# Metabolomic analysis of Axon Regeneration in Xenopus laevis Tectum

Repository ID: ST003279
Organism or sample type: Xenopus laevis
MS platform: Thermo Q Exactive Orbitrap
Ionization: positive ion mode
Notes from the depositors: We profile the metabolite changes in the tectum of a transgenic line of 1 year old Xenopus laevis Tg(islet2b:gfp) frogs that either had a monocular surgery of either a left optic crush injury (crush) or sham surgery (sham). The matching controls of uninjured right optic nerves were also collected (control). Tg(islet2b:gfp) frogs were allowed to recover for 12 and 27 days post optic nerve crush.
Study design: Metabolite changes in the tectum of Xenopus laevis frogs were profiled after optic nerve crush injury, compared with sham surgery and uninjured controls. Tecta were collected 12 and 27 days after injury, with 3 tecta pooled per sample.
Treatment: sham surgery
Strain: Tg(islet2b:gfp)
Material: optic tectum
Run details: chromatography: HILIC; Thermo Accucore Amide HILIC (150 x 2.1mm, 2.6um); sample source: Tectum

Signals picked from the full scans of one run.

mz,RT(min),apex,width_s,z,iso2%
270.3145,3.19,5.1e5,4,-,-
305.1560,3.19,4.9e5,5,-,-
261.1300,3.19,4.9e5,4,-,-
366.2909,3.19,4.6e5,4,-,-
277.1131,3.19,4.5e5,5,-,-
374.3404,3.19,4.0e5,5,1,-
321.1298,3.19,3.7e5,3,-,-
368.3510,3.19,3.7e5,5,-,-
338.2597,3.19,3.6e5,4,-,-
302.2833,3.19,3.3e5,5,-,-
124.0868,3.19,3.1e5,4,-,-
330.3143,3.19,3.1e5,4,1,-
340.3925,3.19,3.1e5,4,1,-
111.0916,3.19,3.1e5,3,-,-
365.1560,3.19,3.0e5,6,-,-
132.1016,3.19,3.0e5,4,-,-
272.2938,3.19,2.9e5,5,-,-
566.3434,3.19,2.8e5,4,-,-
155.1174,3.19,2.8e5,4,-,-
597.3378,3.19,2.8e5,6,-,-
388.3923,3.19,2.7e5,4,-,-
349.1819,3.19,2.7e5,3,-,-
288.2886,3.19,2.4e5,4,-,-
553.3118,3.19,2.4e5,6,-,-
371.0910,3.19,2.4e5,5,-,-
119.1178,3.19,2.4e5,5,-,-
352.1812,3.19,2.2e5,4,1,-
453.2082,3.19,2.2e5,5,-,-
254.2834,3.19,2.2e5,8,-,-
203.1748,3.19,2.2e5,6,-,-
180.0584,3.19,2.1e5,5,-,-
362.3040,3.19,2.1e5,3,-,-
631.2986,3.19,2.0e5,8,-,-
509.2861,3.19,2.0e5,8,-,-
172.1691,3.19,2.0e5,6,-,-
685.3902,3.19,2.0e5,8,-,-
393.2080,3.19,1.9e5,6,-,-
654.3955,3.19,1.9e5,5,-,-
564.3945,3.19,1.8e5,6,1,-
239.1481,3.19,1.7e5,3,-,-
331.2079,3.19,1.6e5,5,-,-
497.2341,3.19,1.6e5,7,-,-
202.1795,3.19,1.6e5,4,-,-
165.1382,3.19,1.5e5,3,-,-
328.3198,3.19,1.5e5,3,-,-
242.2469,3.19,1.5e5,6,-,-
209.1642,3.19,1.5e5,6,-,-
340.2568,3.19,1.5e5,5,-,-
155.1538,3.19,1.5e5,5,-,-
537.3381,3.19,1.4e5,8,-,-
368.2881,3.19,1.4e5,3,-,-
393.2845,3.19,1.4e5,5,-,-
294.2784,3.19,1.4e5,4,-,-
193.1330,3.19,1.4e5,5,-,-
240.9662,3.19,1.3e5,6,-,-
698.4216,3.19,1.3e5,7,-,-
675.3249,3.19,1.3e5,7,-,-
278.0665,3.19,1.2e5,7,-,-
150.1273,3.19,1.2e5,3,-,-
196.1438,3.19,1.2e5,4,-,-
388.2405,3.19,1.2e5,3,-,-
176.1429,3.19,1.2e5,4,-,-
169.1694,3.19,1.1e5,5,-,-
172.9793,3.19,1.1e5,7,-,-
166.0718,3.19,1.0e5,6,-,-
105.0424,3.20,1.3e6,5,1,-
314.3042,3.20,1.1e6,4,1,-
272.1847,3.20,1.1e6,4,1,-
353.1441,3.20,9.9e5,4,1,-
337.2394,3.20,9.9e5,4,-,-
141.1382,3.20,9.4e5,4,1,-
136.0614,3.20,8.7e5,4,-,-
118.0862,3.20,8.4e5,4,-,-
154.0719,3.20,8.4e5,4,-,-
217.1040,3.20,8.2e5,4,-,-
313.3201,3.20,7.3e5,4,1,-
271.2735,3.20,6.9e5,4,1,-
273.1663,3.20,6.8e5,4,-,-
102.0915,3.20,6.5e5,4,-,-
342.3355,3.20,6.5e5,4,-,-
316.2108,3.20,6.5e5,4,1,-
285.2891,3.20,6.0e5,4,1,-
344.2267,3.20,5.9e5,4,1,36
195.1487,3.20,5.8e5,4,-,-
576.4087,3.20,5.3e5,4,1,-
205.0788,3.20,5.1e5,4,-,-
159.0273,3.20,5.0e5,4,-,-
388.2527,3.20,4.9e5,4,1,-
312.3614,3.20,4.9e5,4,-,-
620.4347,3.20,4.3e5,4,1,-
414.3351,3.20,4.2e5,4,-,-
258.2783,3.20,4.2e5,4,-,-
127.1228,3.20,4.1e5,6,-,-
144.9818,3.20,4.0e5,5,-,-
532.3826,3.20,4.0e5,4,-,-
432.2788,3.20,3.9e5,4,-,-
878.5665,3.20,3.8e5,5,1,-
230.2471,3.20,3.8e5,4,-,-
118.1226,3.20,3.7e5,5,-,-
182.1898,3.20,3.7e5,5,-,-
358.2264,3.20,3.6e5,4,-,-
462.3480,3.20,3.5e5,4,1,38
372.2422,3.20,3.5e5,4,-,-
664.4607,3.20,3.4e5,5,1,-
476.3050,3.20,3.4e5,4,-,-
79.9901,3.20,3.3e5,5,-,-
285.3271,3.20,3.1e5,7,-,-
195.1222,3.20,2.9e5,4,-,-
316.3200,3.20,2.9e5,4,1,-
272.2575,3.20,2.8e5,4,-,-
641.3639,3.20,2.7e5,6,-,-
198.0971,3.20,2.7e5,4,-,-
196.2054,3.20,2.6e5,5,-,-
488.3566,3.20,2.6e5,4,-,-
132.0029,3.20,2.6e5,4,-,-
324.1500,3.20,2.5e5,4,1,-
520.3312,3.20,2.5e5,4,1,-
610.3698,3.20,2.5e5,5,1,-
212.1485,3.20,2.4e5,5,-,-
158.1535,3.20,2.4e5,4,-,-
208.1173,3.20,2.2e5,5,-,-
116.1069,3.20,2.2e5,4,-,-
564.3569,3.20,2.1e5,6,-,-
334.2859,3.20,2.1e5,5,-,-
188.1639,3.20,2.1e5,6,-,-
71.0820,3.20,2.0e5,5,-,-
121.9743,3.20,1.8e5,4,-,-
88.1124,3.20,1.6e5,5,-,-
95.0606,3.20,1.6e5,5,-,-
390.3352,3.20,1.6e5,5,-,-
376.3560,3.20,1.6e5,6,-,-
599.3880,3.20,1.6e5,5,-,-
200.2367,3.20,1.6e5,7,-,-
402.3565,3.20,1.6e5,7,-,-
133.0757,3.20,1.5e5,6,-,-
369.3825,3.20,1.5e5,5,-,-
444.3304,3.20,1.4e5,4,-,-
200.2003,3.20,1.4e5,6,-,-
522.3176,3.20,1.4e5,8,-,-
752.5127,3.20,1.3e5,5,-,-
144.1379,3.20,1.2e5,9,-,-
106.0652,3.20,1.2e5,5,-,-
344.2110,3.20,1.2e5,6,-,-
164.1429,3.20,1.1e5,8,-,-
796.5388,3.20,1.1e5,4,-,-
138.0425,3.20,1.1e5,7,-,-
478.2915,3.20,1.1e5,6,-,-
832.5824,3.22,1.2e6,5,1,-
178.0718,3.22,1.0e6,4,-,-
804.5510,3.22,9.1e5,5,1,-
758.5668,3.22,8.0e5,4,1,-
834.5988,3.22,7.5e5,5,1,11
730.5356,3.22,4.6e5,4,1,-
786.5985,3.22,3.6e5,4,1,-
854.5665,3.22,3.6e5,5,1,27
186.1483,3.22,3.4e5,5,-,-
818.6032,3.22,3.4e5,5,1,-
89.6175,3.22,3.1e5,4,-,-
792.5880,3.22,2.8e5,5,1,-
708.4868,3.22,2.7e5,5,1,-
778.5356,3.22,2.6e5,4,1,-
794.6035,3.22,2.5e5,4,1,-
123.0789,3.22,2.4e5,5,-,-
792.5517,3.22,2.3e5,5,-,-
81.0451,3.22,2.2e5,5,-,-
308.2421,3.22,2.2e5,5,-,-
251.1845,3.22,2.0e5,5,-,-
744.5873,3.22,2.0e5,5,1,-
200.1655,3.22,1.8e5,5,-,-
852.5503,3.22,1.7e5,5,1,-
87.0920,3.22,1.6e5,5,-,-
828.5491,3.22,1.5e5,5,-,-
790.5720,3.22,1.5e5,5,1,-
141.1018,3.22,1.4e5,7,-,-
89.7289,3.22,1.4e5,5,-,-
635.3647,3.22,1.3e5,5,-,-
829.5527,3.22,1.3e5,6,-,-
81.3935,3.22,1.3e5,5,-,-
754.5347,3.22,1.3e5,5,-,-
268.2108,3.22,1.2e5,6,-,-
830.5662,3.22,1.2e5,6,1,-
222.1693,3.22,1.1e5,5,-,-
716.5562,3.22,1.1e5,6,-,-
864.6189,3.22,1.1e5,5,1,-
84.5082,3.22,1.1e5,3,-,-
746.6036,3.24,2.4e5,4,1,-
104.1071,3.33,1.1e6,4,1,-
105.0424,3.33,1.1e6,4,1,-
79.9901,3.33,2.8e5,3,-,-
102.0915,3.33,2.6e5,4,-,-
332.3298,3.38,1.1e6,4,1,-
83.0607,3.38,8.9e5,14,-,-
137.0454,3.38,4.3e5,4,-,-
300.3249,3.38,4.2e5,4,1,-
746.6032,3.38,2.3e5,14,1,-
282.3145,3.38,1.4e5,4,1,-
233.2004,3.38,1.4e5,4,-,-
299.3127,3.38,1.4e5,4,-,-
86.0967,3.43,1.2e6,4,1,-
83.0607,3.43,7.0e5,4,-,-
79.9901,3.43,1.9e5,3,-,-
734.5671,3.50,1.0e5,21,1,-
248.2211,3.61,1.6e5,8,1,-
86.0967,3.62,3.8e5,6,-,-
74.0969,3.64,6.0e5,6,-,-
100.1122,3.66,4.9e5,7,-,-
301.2837,3.66,2.5e5,6,-,-
74.0969,3.76,1.1e6,7,-,-
100.1122,3.76,9.3e5,4,-,-
74.0969,3.80,4.2e5,3,-,-
301.2836,3.87,1.3e6,5,1,1
329.3148,3.87,5.7e5,6,1,-
137.0453,3.87,4.2e5,4,1,-
102.1278,3.87,4.0e5,6,-,-
332.3296,3.87,3.9e5,5,1,3
304.2985,3.87,3.1e5,5,1,-
298.3091,3.87,2.7e5,5,-,-
146.1170,3.87,2.7e5,4,1,-
568.3374,3.87,2.5e5,20,1,3
126.1274,3.87,2.0e5,5,1,-
544.3374,3.87,1.5e5,20,1,-
300.3248,3.87,1.4e5,5,1,-
526.2907,3.87,1.3e5,26,1,-
219.1483,3.87,1.3e5,5,1,-
182.1030,3.87,1.1e5,4,-,-
74.0969,3.90,6.2e5,5,-,-
104.1070,3.94,8.8e5,3,1,-
298.3092,3.94,2.8e5,5,-,-
342.3353,3.94,1.1e5,5,-,-
113.1072,3.96,6.8e5,5,-,-
105.0423,3.96,3.0e5,4,-,-
158.1534,3.96,2.9e5,5,-,-
146.1170,3.96,2.5e5,6,1,-
126.1274,3.96,1.5e5,6,-,-
95.0605,3.96,1.2e5,5,-,-
102.1278,4.04,1.0e6,10,-,-
118.1225,4.04,4.9e5,8,-,-
202.1794,4.04,4.3e5,4,-,-
95.0605,4.06,1.5e5,6,-,-
81.0451,4.08,1.1e5,8,-,-
100.1122,4.09,1.0e6,6,-,-
83.0607,4.09,8.5e5,7,1,-
332.3297,4.09,7.9e5,4,1,3
304.2985,4.09,6.2e5,4,1,3
158.1534,4.09,6.1e5,4,1,-
111.0916,4.09,5.9e5,5,1,-
256.2988,4.09,5.3e5,4,1,-
298.3092,4.09,5.2e5,4,1,2
496.3376,4.09,4.9e5,14,1,-
246.2053,4.09,4.8e5,4,1,-
522.3533,4.09,4.8e5,19,1,-
137.0453,4.09,4.5e5,4,1,-
494.3220,4.09,4.3e5,14,1,3
102.0914,4.09,4.1e5,6,1,-
146.1170,4.09,4.0e5,4,1,-
116.1069,4.09,3.2e5,4,1,-
125.1070,4.09,2.7e5,4,1,-
167.1537,4.09,2.3e5,4,1,-
141.1381,4.09,2.2e5,6,1,-
300.3248,4.09,2.2e5,4,1,-
360.3609,4.09,2.1e5,4,1,-
126.1274,4.09,2.1e5,4,1,-
342.3352,4.09,1.9e5,4,1,-
97.0762,4.09,1.9e5,7,-,-
130.1587,4.09,1.6e5,4,-,-
318.2908,4.09,1.5e5,4,1,37
139.1225,4.09,1.5e5,4,1,-
282.3144,4.09,1.5e5,4,1,28
182.1030,4.09,1.4e5,4,-,-
129.1019,4.09,1.4e5,4,-,-
279.0922,4.09,1.4e5,6,1,-
269.0869,4.09,1.3e5,4,1,-
168.1125,4.09,1.2e5,4,-,-
462.3477,4.09,1.1e5,4,1,31
182.1282,4.09,1.1e5,4,-,-
153.0896,4.15,2.6e5,6,-,-
102.1278,4.16,8.9e5,4,-,-
304.2986,4.16,4.3e5,4,-,-
105.0424,4.16,4.0e5,4,1,-
102.0914,4.16,4.0e5,4,1,-
210.1328,4.16,3.3e5,4,-,-
300.3249,4.16,1.6e5,4,1,-
342.3353,4.16,1.5e5,4,-,-
95.0606,4.16,1.3e5,4,-,-
168.1256,4.16,1.2e5,4,-,-
282.3145,4.16,1.2e5,4,-,-
81.0451,4.16,1.1e5,4,-,-
118.1225,4.23,7.3e5,5,-,-
210.1328,4.23,3.9e5,4,-,-
83.0607,4.29,1.3e6,4,1,-
332.3298,4.29,6.7e5,4,1,2
105.0424,4.29,5.8e5,4,1,-
304.2987,4.29,5.4e5,4,1,-
117.1134,4.29,4.7e5,4,1,3
298.3093,4.29,4.6e5,4,1,-
256.2988,4.29,4.6e5,4,1,-
337.1450,4.29,4.2e5,7,1,-
102.0915,4.29,4.1e5,4,1,-
296.2088,4.29,2.7e5,4,1,32
300.3249,4.29,2.3e5,4,1,-
168.1256,4.29,2.2e5,4,1,43
87.0920,4.29,1.9e5,4,-,-
360.3610,4.29,1.7e5,4,1,-
95.0606,4.29,1.7e5,4,-,-
167.1537,4.29,1.6e5,9,-,-
100.0871,4.29,1.6e5,4,-,-
97.0762,4.29,1.5e5,4,-,-
318.2910,4.29,1.5e5,4,-,-
342.3353,4.29,1.5e5,4,1,-
282.3145,4.29,1.2e5,4,-,-
79.9901,4.29,1.2e5,4,-,-
212.1516,4.29,1.1e5,4,-,-
570.2804,4.29,1.1e5,9,1,-
119.1258,4.34,2.2e5,7,-,-
232.1146,4.34,1.7e5,7,1,-
113.1072,4.44,1.1e6,3,-,-
83.0607,4.44,3.6e5,16,-,-
232.1147,4.44,2.0e5,6,1,-
521.3333,4.44,1.9e5,13,1,31
210.1328,4.48,1.2e6,7,-,-
113.1073,4.48,7.8e5,14,-,-
104.1070,4.53,1.0e6,4,-,-
74.0969,4.58,1.3e6,4,-,-
74.0969,4.60,9.0e5,9,-,-
113.1072,4.62,3.3e5,6,-,-
105.1104,4.67,7.4e5,7,-,-
243.1824,4.76,4.3e5,5,1,31
74.0969,4.76,4.3e5,7,-,-
105.1104,4.91,6.2e5,6,-,-
105.0423,4.91,3.0e5,6,-,-
74.0969,4.91,2.1e5,7,-,-
83.0607,4.91,1.3e5,4,1,-
105.0424,5.04,1.5e5,3,1,-
79.9901,5.07,1.9e5,5,1,8
79.9901,5.21,2.7e5,4,1,10
105.0424,5.37,4.1e5,7,1,-
79.9901,5.37,1.1e5,10,-,-
104.1070,5.39,4.3e5,3,1,-
104.1071,5.46,6.2e5,6,-,-
105.0424,5.46,3.4e5,3,-,-
104.1071,5.58,3.2e5,5,-,-
79.9901,5.65,1.8e5,4,-,-
105.0423,5.86,4.6e5,3,1,-
104.1070,5.87,1.0e6,6,1,-
79.9901,5.87,1.1e5,5,1,-
104.1070,5.89,7.2e5,3,1,-
105.0424,5.89,4.2e5,6,1,-
104.1071,6.07,2.2e5,4,1,-
104.1070,6.10,4.4e5,9,1,-
104.1070,6.12,1.4e6,4,1,-
105.0424,6.12,3.8e5,3,1,-
105.0424,6.17,2.6e5,10,-,-
284.3300,6.26,1.3e5,4,-,-
104.1070,6.28,1.0e6,7,1,-
105.0424,6.28,3.1e5,6,-,-
284.3300,6.33,1.5e5,7,1,-
104.1071,6.36,5.3e5,4,1,-
104.1071,6.55,5.2e5,3,1,1
104.1070,6.57,7.0e5,5,1,1
284.3301,6.57,2.8e5,4,1,2
105.0424,6.57,2.5e5,3,1,-
79.9901,6.59,1.4e5,3,-,-
105.1104,6.59,1.4e5,3,1,-
83.0607,6.59,1.3e5,3,-,-
74.0969,6.59,1.2e5,4,1,-
102.0915,6.59,1.1e5,3,1,-
105.0424,6.75,2.0e5,7,1,-
104.1071,6.80,4.7e5,4,-,-
104.1071,6.89,3.1e5,3,-,-
104.1070,6.97,8.8e5,5,1,-
284.3301,6.99,1.3e5,4,1,-
284.3300,7.22,2.0e5,4,1,-
104.1070,7.36,8.7e5,4,-,-
105.0424,7.36,1.7e5,4,1,-
284.3300,7.43,2.8e5,9,1,2
105.0424,7.50,2.8e5,4,-,-
104.1071,7.58,4.0e5,8,-,-
284.3301,7.67,2.1e5,3,1,-
105.1104,7.67,1.1e5,3,-,-
104.1071,7.72,6.0e5,5,-,-
105.0424,7.72,2.1e5,4,-,-
104.1071,7.78,7.8e5,6,-,-
284.3301,7.78,2.6e5,5,1,2
74.0969,7.90,1.2e5,4,1,-
102.0915,7.90,1.0e5,4,-,-
104.1071,8.26,5.9e5,6,-,-
105.0424,8.30,1.2e5,5,-,-
105.0424,8.49,5.5e5,8,1,-
284.3302,8.49,1.8e5,4,1,-
74.0969,8.49,1.7e5,3,1,-
105.0424,8.51,6.4e5,4,1,-
284.3301,8.68,2.0e5,5,1,-
79.9901,8.68,1.5e5,5,-,-
104.1071,8.70,5.4e5,4,1,-
74.0969,8.96,1.2e5,3,-,-
104.1071,9.00,3.2e5,4,-,-
284.3301,9.02,1.8e5,3,1,-
74.0969,9.02,1.2e5,4,1,-
284.3301,9.14,1.0e5,4,1,-
102.0915,9.22,1.2e5,4,1,-
